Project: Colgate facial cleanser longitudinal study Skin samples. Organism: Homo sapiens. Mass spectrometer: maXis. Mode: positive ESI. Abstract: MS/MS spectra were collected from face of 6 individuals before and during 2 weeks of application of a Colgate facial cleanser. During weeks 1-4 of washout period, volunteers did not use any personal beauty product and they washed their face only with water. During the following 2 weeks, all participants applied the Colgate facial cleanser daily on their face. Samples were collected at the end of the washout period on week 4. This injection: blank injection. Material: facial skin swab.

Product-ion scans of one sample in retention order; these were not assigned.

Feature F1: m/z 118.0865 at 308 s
100.0757 13.5
118.0831 100.0

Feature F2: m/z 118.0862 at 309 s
100.0731 18.0
118.0857 100.0

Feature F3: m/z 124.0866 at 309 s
82.0132 29.5
124.0847 100.0

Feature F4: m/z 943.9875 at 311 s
265.1491 82.8
275.0430 56.3
416.1771 43.8
439.1861 31.2
442.8615 57.8
535.6757 31.2
641.0541 85.9
770.9980 98.4
782.9921 31.2
798.0187 34.4
839.0104 100.0
839.1658 20.3

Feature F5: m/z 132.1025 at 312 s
89.0357 21.6
132.1026 100.0

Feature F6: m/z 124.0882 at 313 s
123.0745 59.8
123.0948 20.3
124.0391 100.0
124.0829 69.7

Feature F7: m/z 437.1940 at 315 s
126.0538 17.0
177.0532 14.5
237.1464 14.5
255.0606 9.8
375.2219 13.8
377.1520 9.4
402.0571 11.2
437.1976 100.0

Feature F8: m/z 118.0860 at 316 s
100.0657 12.8
118.0876 100.0

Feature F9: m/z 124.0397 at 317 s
123.0923 28.6
124.0405 100.0
124.0865 62.6

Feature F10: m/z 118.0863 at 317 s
118.0873 100.0

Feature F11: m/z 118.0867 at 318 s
100.0731 10.7
118.0878 100.0

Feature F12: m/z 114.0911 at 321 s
90.9507 20.3
114.0916 100.0

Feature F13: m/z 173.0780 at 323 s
117.2136 5.3
173.0813 100.0

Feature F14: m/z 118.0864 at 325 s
109.6762 9.2
118.0887 100.0

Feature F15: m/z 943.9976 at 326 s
237.0479 100.0
285.0698 85.1
295.7225 29.8
296.8159 50.7
335.1413 76.1
338.1002 56.7
392.9724 17.9
422.9997 65.7
491.9094 71.6
596.3031 53.7
598.2932 77.6
672.3078 47.8
689.4258 35.8
777.9097 40.3
837.9796 28.3
859.9654 43.3
907.0870 49.2
940.0656 49.2

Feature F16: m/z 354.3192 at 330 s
182.1049 16.1
190.8512 14.5
195.1195 18.2
230.1433 21.7
261.1944 4.0
284.0327 13.7
295.1446 31.9
297.1659 16.9
299.0712 11.3
311.0313 18.2
331.3035 100.0
332.3134 8.0
349.3139 13.9
352.1499 11.5
354.3151 39.4

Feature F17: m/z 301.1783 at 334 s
112.0572 20.2
115.0761 26.0
125.0958 20.5
240.2311 21.1
267.1574 7.3
283.2674 10.0
284.2794 14.8
299.1689 14.8
301.1814 100.0

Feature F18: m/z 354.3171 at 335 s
95.0863 30.8
117.0751 28.2
121.1031 25.6
131.0893 53.4
226.1043 16.2
239.0812 25.6
243.1448 16.2
289.2126 13.7
293.2773 27.8
313.9092 13.7
331.3031 61.1
331.7540 25.6
332.3049 60.3
350.3081 25.6
354.3155 100.0

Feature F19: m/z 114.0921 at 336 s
114.0549 22.9
114.0902 100.0

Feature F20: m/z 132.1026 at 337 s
132.1034 100.0
132.1454 12.5

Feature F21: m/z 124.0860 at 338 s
105.9497 6.0
106.0631 9.6
124.0878 100.0

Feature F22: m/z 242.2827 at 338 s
183.0871 19.5
226.1145 14.5
242.2797 100.0

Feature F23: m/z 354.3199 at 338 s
223.0920 17.3
324.2907 32.9
331.3023 100.0
332.3041 42.4
350.3178 20.8

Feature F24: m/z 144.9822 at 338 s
121.9657 100.0
122.9700 11.5
131.9489 11.5
144.9805 76.3

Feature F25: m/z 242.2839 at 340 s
136.8199 6.1
159.9740 18.5
183.1797 15.8
201.1770 19.8
211.9403 16.4
239.0522 15.5
242.2812 100.0

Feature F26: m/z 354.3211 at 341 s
201.0865 16.3
237.1184 21.2
276.0701 12.6
295.2748 19.2
313.1889 17.2
314.0927 14.9
331.3016 49.9
334.9680 14.3
335.2726 33.5
338.0679 16.6
349.3148 11.5
352.8152 11.2
354.3212 100.0

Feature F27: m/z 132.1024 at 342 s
86.0928 100.0

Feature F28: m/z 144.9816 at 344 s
100.1193 3.1
121.9623 20.7
127.0414 12.6
131.9611 17.2
144.9837 100.0

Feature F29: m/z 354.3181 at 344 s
113.0784 19.5
198.9844 8.9
229.1533 21.7
238.9362 16.8
270.9317 30.5
313.2007 9.7
313.2918 31.0
331.3075 85.4
332.3093 31.0
335.2777 28.3
354.3194 100.0

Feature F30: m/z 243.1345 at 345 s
186.8047 3.9
187.0422 8.4
196.9966 10.6
226.1864 10.0
243.1354 100.0
